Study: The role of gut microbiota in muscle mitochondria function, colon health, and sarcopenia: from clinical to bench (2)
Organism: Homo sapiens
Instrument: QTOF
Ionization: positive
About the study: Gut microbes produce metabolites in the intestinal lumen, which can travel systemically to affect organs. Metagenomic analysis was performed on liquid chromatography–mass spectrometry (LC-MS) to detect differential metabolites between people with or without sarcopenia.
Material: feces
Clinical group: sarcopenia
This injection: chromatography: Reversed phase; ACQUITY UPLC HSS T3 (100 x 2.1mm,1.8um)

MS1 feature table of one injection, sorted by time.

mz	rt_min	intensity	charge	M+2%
91.055	7.06	4.0e2	-	-
79.055	7.06	4.0e2	-	-
89.060	7.07	3.6e2	-	-
77.039	7.07	3.3e2	-	-
573.239	7.07	3.0e2	-	-
269.225	7.09	6.9e2	-	-
321.169	7.09	5.6e2	-	-
221.152	7.09	3.3e2	-	-
280.263	7.10	7.4e2	-	-
358.295	7.10	4.2e2	-	-
189.091	7.10	1.1e3	-	-
497.285	7.10	4.0e2	-	-
491.297	7.10	4.0e2	-	-
527.295	7.10	3.3e2	-	-
335.219	7.11	1.1e3	-	-
305.247	7.11	1.1e3	-	-
265.179	7.11	2.7e2	-	-
351.214	7.13	1.2e3	-	-
274.145	7.13	4.5e2	-	-
443.239	7.13	3.5e2	-	-
283.190	7.13	3.0e2	-	-
447.319	7.14	6.0e2	-	-
407.326	7.14	5.8e2	-	-
286.238	7.14	3.7e2	-	-
447.271	7.14	3.6e2	-	-
346.258	7.15	8.9e2	-	-
237.184	7.15	2.9e2	-	-
253.216	7.15	6.3e2	-	-
369.224	7.15	5.0e2	-	-
255.195	7.15	4.4e2	-	-
519.328	7.15	3.6e2	-	-
207.159	7.16	3.1e2	-	-
269.212	7.17	7.0e2	-	-
535.269	7.18	3.5e2	-	-
275.200	7.18	3.0e2	-	-
195.137	7.19	3.0e2	-	-
497.287	7.20	2.9e2	-	-
269.225	7.21	1.4e3	-	-
413.266	7.22	1.2e3	-	-
391.284	7.22	9.6e2	-	-
